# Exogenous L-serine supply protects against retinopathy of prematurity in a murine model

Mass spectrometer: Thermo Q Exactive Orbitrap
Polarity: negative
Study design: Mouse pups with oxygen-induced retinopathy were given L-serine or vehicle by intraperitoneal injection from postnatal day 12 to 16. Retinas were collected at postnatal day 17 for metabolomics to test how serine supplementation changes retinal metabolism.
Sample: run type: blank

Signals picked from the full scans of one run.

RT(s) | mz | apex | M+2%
814 | 161.0820 | 6.5e3 | -
814 | 190.0344 | 6.3e3 | -
816 | 390.8676 | 1.9e4 | -
816 | 341.1948 | 1.5e4 | -
816 | 372.8569 | 1.4e4 | -
816 | 183.0102 | 8.4e3 | -
816 | 313.1744 | 7.9e3 | -
816 | 353.2146 | 7.3e3 | -
816 | 193.0341 | 6.9e3 | -
817 | 254.9200 | 2.1e4 | -
817 | 116.9816 | 1.6e4 | -
817 | 314.8868 | 1.4e4 | -
817 | 156.9429 | 1.3e4 | -
817 | 285.0192 | 9.9e3 | -
817 | 323.1676 | 7.4e3 | -
817 | 563.1100 | 6.5e3 | -
817 | 336.9265 | 6.4e3 | -
818 | 258.9491 | 2.7e4 | -
818 | 426.8884 | 1.0e4 | -
820 | 419.0875 | 2.3e4 | -
820 | 331.9001 | 1.1e4 | -
820 | 176.9498 | 1.1e4 | -
821 | 244.9513 | 2.2e4 | -
821 | 226.9407 | 1.0e4 | -
821 | 486.1354 | 7.7e3 | -
821 | 78.9453 | 7.2e3 | -
821 | 306.0755 | 7.0e3 | -
821 | 84.4609 | 6.7e3 | -
821 | 554.1222 | 6.4e3 | -
823 | 633.1259 | 3.5e4 | -
823 | 166.9738 | 3.3e4 | -
823 | 244.0581 | 2.9e4 | -
823 | 280.0347 | 9.8e3 | -
823 | 306.0656 | 9.2e3 | -
823 | 649.1006 | 8.0e3 | -
824 | 655.1085 | 1.0e4 | -
824 | 248.0225 | 6.9e3 | -
824 | 117.0193 | 6.4e3 | -
824 | 122.9839 | 6.4e3 | -
825 | 80.9639 | 2.8e4 | -
825 | 147.0284 | 2.0e4 | -
825 | 277.0320 | 1.6e4 | -
825 | 361.0064 | 1.3e4 | -
825 | 161.0440 | 1.2e4 | -
827 | 182.0574 | 4.1e4 | -
827 | 221.0111 | 1.6e4 | -
827 | 87.0076 | 1.6e4 | -
827 | 191.0659 | 1.5e4 | -
827 | 294.9924 | 1.4e4 | -
827 | 132.0289 | 1.1e4 | -
827 | 112.0108 | 8.0e3 | -
827 | 93.0082 | 6.8e3 | -
828 | 84.4597 | 6.5e3 | -
830 | 183.9987 | 3.6e4 | -
830 | 196.9276 | 2.4e4 | -
831 | 190.9702 | 1.5e4 | -
832 | 152.0452 | 6.8e3 | -
834 | 221.0590 | 3.7e4 | -
834 | 241.0584 | 2.3e4 | -
834 | 442.0159 | 1.7e4 | -
834 | 471.1172 | 1.3e4 | -
835 | 173.0078 | 2.2e4 | -
835 | 146.0445 | 1.9e4 | -
835 | 266.0871 | 9.3e3 | -
835 | 229.0832 | 6.4e3 | -
836 | 80.9639 | 2.6e4 | -
836 | 272.8687 | 8.9e3 | -
838 | 117.0180 | 2.0e4 | -
839 | 267.0713 | 1.3e4 | -
841 | 274.9053 | 1.4e4 | -
841 | 158.9427 | 8.0e3 | -
841 | 188.0914 | 7.1e3 | -
842 | 334.8721 | 1.1e4 | -
842 | 230.9033 | 7.0e3 | -
842 | 234.8837 | 6.5e3 | -
843 | 205.0705 | 8.2e3 | -
846 | 87.0076 | 1.3e4 | -
846 | 187.1075 | 1.2e4 | -
846 | 227.0047 | 6.8e3 | -
847 | 198.9530 | 7.4e3 | -
847 | 258.9023 | 6.9e3 | -
849 | 94.9629 | 3.6e4 | -
849 | 284.0555 | 9.8e3 | -
850 | 134.0459 | 1.7e4 | -
850 | 214.9383 | 1.1e4 | -
852 | 203.0185 | 9.3e3 | -
852 | 327.1899 | 7.2e3 | -
852 | 224.9147 | 6.6e3 | -
854 | 256.8946 | 1.9e4 | -
854 | 119.0237 | 7.2e3 | -
854 | 218.9096 | 6.5e3 | -
856 | 274.1400 | 6.5e3 | -
857 | 196.0531 | 6.6e3 | -
858 | 76.9568 | 9.6e3 | -
858 | 114.9004 | 7.5e3 | -
858 | 154.9119 | 7.2e3 | -
860 | 369.5890 | 7.2e3 | -
861 | 192.9184 | 6.9e3 | -
863 | 94.9962 | 4.0e4 | -
863 | 740.1867 | 9.1e3 | -
